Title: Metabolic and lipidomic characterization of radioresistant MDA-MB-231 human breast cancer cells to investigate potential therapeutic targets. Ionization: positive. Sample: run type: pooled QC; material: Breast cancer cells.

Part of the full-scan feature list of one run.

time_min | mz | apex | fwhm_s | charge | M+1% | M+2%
1.34 | 732.2 | 2.9e4 | 1 | - | - | -
1.34 | 817.1 | 2.5e4 | 8 | - | - | -
1.34 | 595.8 | 2.4e4 | 15 | - | - | -
1.34 | 1013.3 | 4.0e4 | 3 | - | - | -
1.34 | 734.6 | 3.0e4 | 5 | - | - | -
1.34 | 786.1 | 5.3e4 | 2 | - | - | -
1.34 | 761.1 | 4.5e4 | 1 | - | - | -
1.36 | 788.2 | 7.2e4 | 6 | - | - | -
1.36 | 1012.1 | 7.1e4 | 4 | - | - | -
1.36 | 788.6 | 5.1e4 | 6 | - | - | -
1.36 | 818.8 | 5.1e4 | 7 | - | - | -
1.36 | 790.0 | 2.6e4 | 3 | - | - | -
1.36 | 594.2 | 2.4e4 | 6 | - | - | -
1.37 | 803.4 | 5.3e4 | 1 | - | - | -
1.37 | 1013.6 | 3.6e4 | 2 | - | - | -
1.37 | 594.7 | 3.2e4 | 5 | - | - | -
1.37 | 609.8 | 2.9e4 | 3 | - | - | -
1.37 | 786.7 | 1.2e5 | 10 | - | - | -
1.37 | 801.0 | 5.5e4 | 8 | - | - | -
1.37 | 786.1 | 4.8e4 | 1 | - | - | -
1.37 | 720.2 | 3.6e4 | 2 | - | - | -
1.37 | 800.3 | 3.4e4 | 4 | - | - | -
1.37 | 818.1 | 3.3e4 | 5 | - | - | -
1.37 | 746.5 | 3.0e4 | 6 | - | - | -
1.37 | 594.2 | 2.7e4 | 5 | - | - | -
1.37 | 563.1 | 3.5e4 | 3 | - | - | -
1.37 | 758.2 | 2.9e4 | 2 | - | - | -
1.37 | 782.5 | 2.9e4 | 6 | 1 | 77 | -
1.38 | 733.5 | 2.6e4 | 1 | - | - | -
1.38 | 507.6 | 5.6e4 | 2 | - | - | -
1.38 | 610.9 | 3.0e4 | 10 | - | - | -
1.38 | 1012.2 | 8.9e4 | 9 | - | - | -
1.38 | 786.5 | 1.1e5 | 17 | - | - | -
1.38 | 788.3 | 6.6e4 | 2 | - | - | -
1.38 | 784.6 | 3.6e4 | 5 | - | - | -
1.38 | 758.8 | 3.4e4 | 7 | - | - | -
1.38 | 759.2 | 2.6e4 | 3 | - | - | -
1.38 | 608.3 | 2.6e4 | 8 | - | - | -
1.39 | 802.7 | 8.0e4 | 7 | - | - | -
1.39 | 761.7 | 5.8e4 | 1 | 1 | 47 | -
1.39 | 801.9 | 5.2e4 | 6 | - | - | -
1.39 | 734.5 | 3.0e4 | 6 | - | - | -
1.39 | 819.2 | 4.8e4 | 5 | - | - | -
1.39 | 817.3 | 2.6e4 | 4 | - | - | -
1.40 | 787.4 | 1.0e5 | 15 | - | - | -
1.40 | 1013.5 | 3.7e4 | 3 | - | - | -
1.40 | 1013.8 | 3.6e4 | 2 | - | - | -
1.40 | 720.2 | 3.0e4 | 2 | - | - | -
1.40 | 800.3 | 4.3e4 | 6 | - | - | -
1.40 | 506.6 | 1.1e5 | 7 | - | - | -
1.40 | 784.4 | 3.1e4 | 3 | - | - | -
1.40 | 758.2 | 3.0e4 | 2 | - | - | -
1.41 | 1011.6 | 1.1e5 | 6 | - | - | -
1.41 | 760.5 | 1.0e5 | 7 | - | - | -
1.41 | 804.0 | 5.5e4 | 12 | - | - | -
1.41 | 732.5 | 5.4e4 | 5 | - | - | -
1.41 | 610.7 | 3.6e4 | 14 | - | - | -
1.41 | 895.4 | 2.6e4 | 8 | - | - | -
1.41 | 895.7 | 2.6e4 | 2 | - | - | -
1.41 | 592.7 | 2.6e4 | 10 | - | - | -
1.41 | 1009.6 | 2.7e4 | 2 | - | - | -
1.41 | 758.6 | 4.1e4 | 5 | - | - | -
1.42 | 818.7 | 5.0e4 | 6 | - | - | -
1.42 | 610.3 | 3.2e4 | 18 | - | - | -
1.42 | 785.1 | 3.1e4 | 7 | - | - | -
1.42 | 787.9 | 6.8e4 | 5 | 1 | 67 | -
1.42 | 800.8 | 6.0e4 | 11 | - | - | -
1.42 | 804.0 | 5.1e4 | 7 | - | - | -
1.42 | 720.4 | 4.3e4 | 7 | - | - | -
1.42 | 785.9 | 3.9e4 | 3 | - | - | -
1.42 | 784.7 | 3.3e4 | 11 | - | - | -
1.42 | 592.8 | 2.9e4 | 10 | - | - | -
1.42 | 1009.4 | 2.9e4 | 9 | - | - | -
1.42 | 578.5 | 3.6e4 | 8 | - | - | -
1.42 | 808.5 | 2.9e4 | 6 | - | - | -
1.43 | 732.5 | 4.9e4 | 8 | - | - | -
1.43 | 594.7 | 3.6e4 | 8 | - | - | -
1.43 | 758.0 | 2.5e4 | 2 | - | - | -
1.43 | 803.5 | 5.4e4 | 1 | 1 | 59 | -
1.43 | 800.5 | 4.6e4 | 1 | - | - | -
1.43 | 746.5 | 3.1e4 | 6 | 1 | 52 | -
1.43 | 762.3 | 2.6e4 | 9 | 1 | 58 | -
1.43 | 759.9 | 4.6e4 | 4 | - | - | -
1.44 | 761.8 | 5.6e4 | 2 | - | - | -
1.44 | 789.0 | 3.8e4 | 3 | - | - | -
1.44 | 1010.4 | 4.2e4 | 3 | - | - | -
1.44 | 985.3 | 2.9e4 | 3 | 1 | 71 | -
1.44 | 735.0 | 2.6e4 | 1 | - | - | -
1.44 | 818.2 | 3.2e4 | 9 | - | - | -
1.44 | 816.3 | 2.7e4 | 15 | - | - | -
1.44 | 718.5 | 2.5e4 | 4 | - | - | -
1.44 | 563.1 | 3.8e4 | 5 | - | - | -
1.44 | 578.6 | 3.3e4 | 19 | - | - | -
1.44 | 817.9 | 2.7e4 | 5 | - | - | -
1.45 | 787.5 | 9.3e4 | 8 | - | - | -
1.45 | 1012.2 | 8.4e4 | 9 | 1 | 63 | -
1.45 | 758.5 | 4.1e4 | 6 | - | - | -
1.45 | 761.5 | 5.5e4 | 13 | - | - | -
1.45 | 782.6 | 2.8e4 | 9 | - | - | -
1.45 | 594.2 | 2.6e4 | 3 | - | - | -
1.45 | 820.5 | 3.0e4 | 6 | - | - | -
1.46 | 787.8 | 6.8e4 | 1 | 1 | 62 | -
1.46 | 804.9 | 3.0e4 | 7 | 1 | 50 | -
1.46 | 732.2 | 2.9e4 | 2 | - | - | -
1.46 | 733.7 | 2.5e4 | 5 | - | - | -
1.46 | 803.0 | 8.4e4 | 11 | - | - | -
1.46 | 801.2 | 5.9e4 | 7 | - | - | -
1.46 | 733.5 | 2.9e4 | 7 | - | - | -
1.46 | 819.5 | 4.9e4 | 5 | - | - | -
1.46 | 1010.4 | 4.8e4 | 5 | - | - | -
1.46 | 594.7 | 3.8e4 | 12 | - | - | -
1.46 | 759.2 | 3.0e4 | 11 | - | - | -
1.46 | 833.0 | 2.6e4 | 9 | - | - | -
1.47 | 820.2 | 3.4e4 | 9 | 1 | 83 | -
1.47 | 799.8 | 2.7e4 | 6 | - | - | -
1.47 | 792.5 | 2.5e4 | 5 | - | - | -
1.47 | 506.6 | 1.3e5 | 5 | 1 | 38 | -
1.47 | 1009.3 | 3.3e4 | 4 | - | - | -
1.47 | 576.7 | 2.6e4 | 8 | - | - | -
1.47 | 609.9 | 2.6e4 | 6 | - | - | -
1.48 | 819.2 | 5.8e4 | 8 | - | - | -
1.48 | 610.9 | 4.0e4 | 5 | 1 | 54 | -
1.48 | 818.6 | 4.5e4 | 1 | - | - | -
1.48 | 818.8 | 6.2e4 | 5 | - | - | -
1.48 | 815.0 | 2.4e4 | 11 | - | - | -
1.48 | 761.2 | 4.7e4 | 4 | - | - | -
1.48 | 563.1 | 3.8e4 | 6 | - | - | -
1.48 | 608.9 | 3.1e4 | 9 | - | - | -
1.49 | 787.0 | 1.1e5 | 7 | - | - | -
1.49 | 802.5 | 5.8e4 | 1 | - | - | -
1.49 | 734.5 | 3.0e4 | 8 | - | - | -
1.49 | 609.9 | 2.6e4 | 5 | - | - | -
1.49 | 584.8 | 2.5e4 | 3 | - | - | -
1.49 | 784.4 | 3.3e4 | 4 | - | - | -
1.49 | 782.5 | 2.8e4 | 3 | - | - | -
1.49 | 788.4 | 5.9e4 | 11 | 1 | 50 | -
1.49 | 761.2 | 3.7e4 | 2 | - | - | -
1.49 | 1013.9 | 3.2e4 | 4 | - | - | -
1.49 | 816.5 | 2.5e4 | 16 | - | - | -
1.50 | 1010.6 | 5.3e4 | 1 | - | - | -
1.50 | 819.6 | 4.6e4 | 3 | 1 | 60 | -
1.50 | 761.7 | 5.4e4 | 2 | 1 | 34 | -
1.50 | 720.5 | 4.0e4 | 6 | - | - | -
1.50 | 787.6 | 7.9e4 | 2 | - | - | -
1.50 | 594.3 | 2.7e4 | 4 | - | - | -
1.50 | 563.5 | 2.5e4 | 1 | - | - | -
1.50 | 593.0 | 2.4e4 | 6 | - | - | -
1.51 | 802.0 | 4.4e4 | 2 | - | - | -
1.51 | 802.9 | 7.9e4 | 3 | - | - | -
1.51 | 720.4 | 4.2e4 | 3 | - | - | -
1.51 | 804.5 | 3.0e4 | 1 | 1 | 46 | -
1.51 | 785.1 | 2.7e4 | 3 | - | - | -
1.51 | 532.3 | 2.6e4 | 1 | 1 | 45 | -
1.51 | 788.0 | 7.8e4 | 8 | - | - | -
1.51 | 732.5 | 5.3e4 | 5 | - | - | -
1.51 | 532.1 | 2.5e4 | 8 | 1 | 47 | -
1.51 | 760.8 | 6.8e4 | 1 | - | - | -
1.51 | 804.2 | 5.1e4 | 13 | - | - | -
1.51 | 818.3 | 3.4e4 | 2 | - | - | -
1.52 | 801.8 | 5.0e4 | 15 | - | - | -
1.52 | 746.5 | 2.6e4 | 6 | - | - | -
1.52 | 758.1 | 2.5e4 | 0 | - | - | -
1.52 | 506.6 | 1.1e5 | 4 | - | - | -
1.52 | 1012.3 | 8.6e4 | 8 | - | - | -
1.52 | 1010.7 | 5.9e4 | 2 | - | - | -
1.52 | 609.0 | 3.3e4 | 10 | - | - | -
1.53 | 594.8 | 3.8e4 | 14 | - | - | -
1.53 | 758.9 | 2.7e4 | 2 | - | - | -
1.53 | 563.1 | 4.0e4 | 6 | 1 | 49 | 24
1.53 | 768.5 | 3.0e4 | 8 | - | - | -
1.53 | 895.7 | 2.5e4 | 20 | - | - | -
1.53 | 1011.3 | 1.2e5 | 13 | - | - | -
1.53 | 760.5 | 1.0e5 | 5 | - | - | -
1.53 | 578.5 | 3.2e4 | 8 | - | - | -
1.53 | 819.7 | 2.7e4 | 1 | - | - | -
1.54 | 733.5 | 3.4e4 | 6 | - | - | -
1.54 | 802.6 | 7.2e4 | 2 | - | - | -
1.54 | 595.1 | 3.7e4 | 4 | - | - | -
1.54 | 1012.2 | 7.4e4 | 1 | - | - | -
1.54 | 1009.4 | 3.0e4 | 18 | - | - | -
1.54 | 684.1 | 2.4e4 | 2 | - | - | -
1.54 | 801.2 | 6.0e4 | 10 | - | - | -
1.54 | 758.6 | 4.0e4 | 7 | - | - | -
1.54 | 800.5 | 5.7e4 | 6 | - | - | -
1.54 | 746.5 | 3.0e4 | 8 | - | - | -
1.54 | 532.1 | 2.7e4 | 7 | - | - | -
1.55 | 816.9 | 2.9e4 | 14 | - | - | -
1.55 | 625.0 | 2.8e4 | 1 | - | - | -
1.55 | 786.8 | 1.0e5 | 4 | - | - | -
1.55 | 810.6 | 2.5e4 | 2 | 1 | 71 | -
1.55 | 626.8 | 2.4e4 | 5 | 1 | 56 | -
1.55 | 733.6 | 2.6e4 | 2 | - | - | -
1.55 | 803.2 | 8.4e4 | 10 | - | - | -
1.55 | 1010.5 | 4.2e4 | 1 | - | - | -
1.55 | 785.3 | 2.4e4 | 3 | - | - | -
1.55 | 802.2 | 5.4e4 | 4 | - | - | -
1.55 | 611.4 | 2.7e4 | 4 | - | - | -
1.56 | 759.7 | 3.1e4 | 10 | - | - | -
1.56 | 508.7 | 2.8e4 | 7 | 1 | 32 | -
1.56 | 895.8 | 2.6e4 | 7 | - | - | -
1.56 | 818.9 | 6.3e4 | 4 | - | - | -
1.56 | 782.5 | 2.7e4 | 5 | - | - | -
1.56 | 759.5 | 2.5e4 | 7 | - | - | -
1.57 | 800.3 | 4.0e4 | 2 | - | - | -
1.57 | 1009.1 | 3.3e4 | 2 | - | - | -
1.57 | 784.7 | 3.8e4 | 13 | - | - | -
1.57 | 610.8 | 3.1e4 | 13 | - | - | -
1.57 | 820.0 | 3.4e4 | 4 | - | - | -
1.57 | 802.1 | 5.1e4 | 5 | - | - | -
1.58 | 802.6 | 7.4e4 | 6 | - | - | -
1.58 | 758.5 | 3.4e4 | 5 | - | - | -
1.58 | 789.6 | 3.3e4 | 5 | - | - | -
1.58 | 734.5 | 3.2e4 | 7 | 1 | 44 | -
1.58 | 799.9 | 2.9e4 | 3 | - | - | -
1.58 | 733.4 | 2.7e4 | 4 | - | - | -
1.58 | 608.9 | 2.9e4 | 11 | - | - | -
1.58 | 761.5 | 5.1e4 | 4 | - | - | -
1.58 | 817.4 | 2.9e4 | 18 | - | - | -
1.58 | 507.6 | 5.2e4 | 8 | - | - | -
1.58 | 761.7 | 5.0e4 | 2 | - | - | -
1.58 | 759.0 | 3.0e4 | 5 | - | - | -
1.58 | 746.5 | 2.9e4 | 5 | - | - | -
1.58 | 805.1 | 2.5e4 | 1 | - | - | -
1.58 | 1011.3 | 1.1e5 | 6 | - | - | -
1.58 | 802.9 | 6.6e4 | 1 | - | - | -
1.58 | 782.6 | 2.5e4 | 4 | - | - | -
1.59 | 592.8 | 2.8e4 | 16 | - | - | -
1.59 | 1010.3 | 3.9e4 | 6 | - | - | -
1.59 | 800.9 | 6.2e4 | 12 | - | - | -
1.59 | 818.5 | 4.8e4 | 3 | - | - | -
1.59 | 1010.2 | 3.2e4 | 5 | - | - | -
1.59 | 787.7 | 7.9e4 | 5 | - | - | -
1.59 | 1009.5 | 2.5e4 | 3 | - | - | -
1.60 | 819.0 | 6.1e4 | 12 | - | - | -
1.60 | 594.2 | 3.0e4 | 5 | - | - | -
1.60 | 803.0 | 8.4e4 | 11 | - | - | -
1.60 | 815.8 | 2.7e4 | 7 | - | - | -
1.60 | 819.3 | 5.4e4 | 12 | - | - | -
1.60 | 762.6 | 2.7e4 | 3 | - | - | -
1.60 | 821.0 | 2.5e4 | 10 | - | - | -
1.60 | 822.6 | 2.5e4 | 12 | - | - | -
1.61 | 1012.4 | 7.4e4 | 3 | - | - | -
1.61 | 785.9 | 4.8e4 | 4 | - | - | -
1.61 | 720.4 | 4.0e4 | 6 | - | - | -
1.61 | 594.9 | 3.7e4 | 4 | - | - | -
1.61 | 732.6 | 4.8e4 | 2 | - | - | -
1.61 | 786.5 | 9.9e4 | 6 | - | - | -
1.61 | 758.4 | 5.1e4 | 5 | - | - | -
1.61 | 610.9 | 3.9e4 | 12 | 1 | 52 | -
1.61 | 1013.6 | 3.8e4 | 2 | 1 | 76 | -
1.61 | 788.7 | 5.2e4 | 6 | - | - | -
1.61 | 579.2 | 3.1e4 | 3 | - | - | -
1.61 | 986.1 | 2.5e4 | 2 | - | - | -
1.62 | 761.1 | 6.7e4 | 4 | - | - | -
1.62 | 1010.6 | 6.6e4 | 5 | - | - | -
1.62 | 761.4 | 4.8e4 | 3 | - | - | -
1.62 | 578.6 | 3.5e4 | 8 | - | - | -
1.62 | 802.2 | 5.7e4 | 8 | - | - | -
1.62 | 784.3 | 2.8e4 | 4 | - | - | -
1.62 | 808.9 | 2.4e4 | 11 | - | - | -
1.62 | 563.5 | 2.4e4 | 1 | - | - | -
1.62 | 578.7 | 3.4e4 | 10 | - | - | -
1.62 | 804.6 | 3.3e4 | 5 | - | - | -
1.62 | 761.4 | 4.9e4 | 5 | - | - | -
1.62 | 1013.4 | 4.9e4 | 11 | - | - | -
1.62 | 585.1 | 2.4e4 | 7 | - | - | -
1.63 | 758.7 | 3.5e4 | 7 | - | - | -
1.63 | 817.1 | 2.5e4 | 12 | - | - | -
1.63 | 760.7 | 7.9e4 | 1 | - | - | -
1.63 | 609.0 | 2.9e4 | 11 | - | - | -
1.63 | 816.5 | 3.3e4 | 9 | - | - | -
1.63 | 800.1 | 2.7e4 | 2 | - | - | -
1.63 | 1013.1 | 5.4e4 | 10 | - | - | -
1.63 | 746.6 | 3.4e4 | 10 | - | - | -
1.63 | 532.2 | 3.0e4 | 8 | - | - | -
1.64 | 1011.3 | 9.3e4 | 1 | - | - | -
1.64 | 563.1 | 3.8e4 | 7 | - | - | -
1.64 | 595.0 | 3.6e4 | 6 | - | - | -
1.64 | 820.2 | 3.3e4 | 1 | - | - | -
1.64 | 732.5 | 5.4e4 | 15 | 1 | 61 | -
1.64 | 895.4 | 2.6e4 | 3 | - | - | -
1.64 | 506.6 | 1.2e5 | 8 | - | - | -
1.64 | 784.7 | 2.9e4 | 8 | - | - | -
1.64 | 610.4 | 2.6e4 | 2 | - | - | -
1.65 | 818.7 | 5.1e4 | 5 | - | - | -
1.65 | 808.5 | 2.5e4 | 2 | - | - | -
1.65 | 786.7 | 1.1e5 | 7 | - | - | -
1.65 | 1011.1 | 9.7e4 | 1 | - | - | -
1.65 | 594.6 | 3.4e4 | 6 | - | - | -
1.65 | 721.3 | 2.4e4 | 3 | - | - | -
1.65 | 800.0 | 2.8e4 | 5 | - | - | -
1.65 | 585.2 | 2.5e4 | 6 | - | - | -
1.65 | 758.9 | 3.9e4 | 1 | - | - | -
1.65 | 785.8 | 3.9e4 | 4 | - | - | -
1.66 | 782.5 | 3.2e4 | 8 | - | - | -
1.66 | 746.3 | 2.7e4 | 2 | - | - | -
1.66 | 802.8 | 7.4e4 | 3 | - | - | -
1.66 | 507.6 | 5.1e4 | 6 | - | - | -
1.66 | 760.5 | 9.7e4 | 12 | - | - | -
1.67 | 611.1 | 2.8e4 | 3 | - | - | -
1.67 | 626.9 | 2.8e4 | 5 | - | - | -
1.67 | 895.6 | 2.6e4 | 8 | - | - | -
1.67 | 799.5 | 2.7e4 | 4 | - | - | -
1.67 | 815.2 | 2.5e4 | 10 | - | - | -
1.67 | 1012.9 | 5.3e4 | 8 | - | - | -
1.67 | 733.4 | 2.8e4 | 6 | - | - | -
1.68 | 1013.2 | 4.8e4 | 6 | - | - | -
1.68 | 788.2 | 6.8e4 | 10 | - | - | -
1.68 | 507.7 | 5.1e4 | 2 | - | - | -
1.68 | 720.4 | 4.3e4 | 9 | - | - | -
1.68 | 785.9 | 4.1e4 | 1 | - | - | -
1.68 | 608.8 | 3.5e4 | 7 | - | - | -
1.68 | 762.4 | 3.1e4 | 8 | - | - | -
1.68 | 1036.0 | 2.6e4 | 12 | - | - | -
1.68 | 804.2 | 5.1e4 | 13 | 1 | 51 | -
1.69 | 610.3 | 3.3e4 | 6 | - | - | -
1.69 | 760.0 | 5.4e4 | 1 | - | - | -
1.69 | 818.2 | 3.4e4 | 5 | - | - | -
1.69 | 759.3 | 3.0e4 | 5 | - | - | -
1.69 | 578.4 | 2.9e4 | 2 | - | - | -
1.69 | 592.8 | 2.5e4 | 4 | - | - | -
1.69 | 802.5 | 6.1e4 | 1 | - | - | -
1.69 | 804.0 | 4.4e4 | 1 | - | - | -
1.69 | 610.8 | 3.2e4 | 6 | - | - | -
1.70 | 786.9 | 1.2e5 | 16 | - | - | -
1.70 | 1012.3 | 8.2e4 | 6 | - | - | -
1.70 | 801.6 | 4.5e4 | 3 | - | - | -
1.70 | 1010.4 | 4.1e4 | 5 | - | - | -
1.70 | 758.5 | 4.1e4 | 5 | - | - | -
1.70 | 761.8 | 3.9e4 | 1 | - | - | -
1.70 | 803.3 | 7.7e4 | 9 | - | - | -
1.71 | 785.8 | 4.1e4 | 3 | - | - | -
1.71 | 1011.6 | 1.0e5 | 2 | - | - | -
1.71 | 563.2 | 3.7e4 | 7 | - | - | -
1.71 | 784.5 | 3.3e4 | 3 | - | - | -
1.71 | 1011.3 | 1.1e5 | 9 | - | - | -
1.71 | 788.1 | 7.4e4 | 5 | - | - | -
1.71 | 802.2 | 4.7e4 | 4 | - | - | -
1.71 | 608.6 | 3.0e4 | 7 | - | - | -
1.71 | 720.6 | 3.3e4 | 2 | - | - | -
1.72 | 592.6 | 2.6e4 | 4 | - | - | -
1.72 | 1014.3 | 2.5e4 | 9 | - | - | -
1.72 | 804.1 | 5.8e4 | 10 | - | - | -
1.72 | 609.8 | 2.6e4 | 6 | - | - | -
1.72 | 612.0 | 2.5e4 | 7 | - | - | -
1.72 | 801.7 | 4.6e4 | 8 | - | - | -
1.72 | 734.5 | 2.9e4 | 4 | - | - | -
1.72 | 1012.6 | 7.5e4 | 1 | - | - | -
1.72 | 609.0 | 3.0e4 | 10 | - | - | -
1.73 | 782.6 | 3.0e4 | 10 | - | - | -
1.73 | 818.5 | 4.0e4 | 3 | - | - | -
1.73 | 594.4 | 3.4e4 | 7 | - | - | -
1.73 | 1009.0 | 2.5e4 | 1 | - | - | -
1.73 | 788.5 | 5.9e4 | 9 | - | - | -
1.73 | 818.7 | 4.8e4 | 6 | - | - | -
1.73 | 1009.5 | 3.0e4 | 3 | - | - | -
1.73 | 801.3 | 5.5e4 | 6 | - | - | -
1.73 | 578.7 | 3.1e4 | 5 | - | - | -
1.73 | 759.8 | 3.0e4 | 4 | - | - | -
1.73 | 1036.7 | 2.8e4 | 4 | - | - | -
1.74 | 762.6 | 2.8e4 | 8 | - | - | -
1.74 | 585.0 | 2.7e4 | 2 | - | - | -
1.74 | 805.0 | 2.7e4 | 9 | - | - | -
1.74 | 593.1 | 3.0e4 | 11 | - | - | -
1.74 | 786.1 | 5.2e4 | 1 | - | - | -
1.74 | 759.5 | 2.8e4 | 11 | - | - | -
1.74 | 595.7 | 2.5e4 | 5 | - | - | -
1.74 | 786.9 | 1.0e5 | 4 | - | - | -
1.74 | 819.7 | 3.1e4 | 3 | - | - | -
1.74 | 504.5 | 2.5e4 | 3 | - | - | -
1.74 | 814.7 | 2.5e4 | 8 | - | - | -
1.74 | 819.1 | 5.7e4 | 10 | 1 | 57 | -
1.75 | 800.6 | 5.9e4 | 8 | - | - | -
1.75 | 746.6 | 2.5e4 | 4 | - | - | -
1.75 | 802.8 | 7.8e4 | 5 | - | - | -
1.75 | 577.8 | 2.5e4 | 11 | - | - | -
1.75 | 788.1 | 6.4e4 | 2 | - | - | -
1.75 | 610.4 | 3.0e4 | 4 | - | - | -
1.76 | 611.1 | 3.2e4 | 6 | - | - | -
1.76 | 799.9 | 2.5e4 | 3 | - | - | -
1.76 | 805.0 | 2.9e4 | 6 | 1 | 58 | -
1.76 | 563.2 | 3.8e4 | 6 | - | - | -
1.76 | 578.0 | 2.5e4 | 6 | - | - | -
1.76 | 1012.3 | 8.3e4 | 10 | 1 | 61 | -
1.76 | 507.6 | 5.0e4 | 2 | - | - | -
1.76 | 595.0 | 3.5e4 | 9 | - | - | -
1.76 | 787.8 | 8.5e4 | 17 | - | - | -
1.76 | 626.8 | 2.4e4 | 6 | 1 | 52 | -
1.77 | 732.5 | 4.9e4 | 3 | 1 | 55 | -
1.77 | 785.3 | 3.2e4 | 3 | - | - | -
1.77 | 594.6 | 2.9e4 | 2 | - | - | -
1.77 | 506.6 | 1.2e5 | 7 | - | - | -
1.77 | 761.9 | 4.0e4 | 3 | - | - | -
1.77 | 1010.4 | 3.7e4 | 3 | - | - | -
1.77 | 610.5 | 3.4e4 | 4 | - | - | -
1.77 | 785.9 | 3.0e4 | 1 | - | - | -
1.77 | 818.3 | 3.0e4 | 2 | - | - | -
1.77 | 802.4 | 6.1e4 | 5 | - | - | -
1.77 | 595.3 | 3.4e4 | 2 | - | - | -
1.78 | 1011.3 | 1.2e5 | 5 | - | - | -
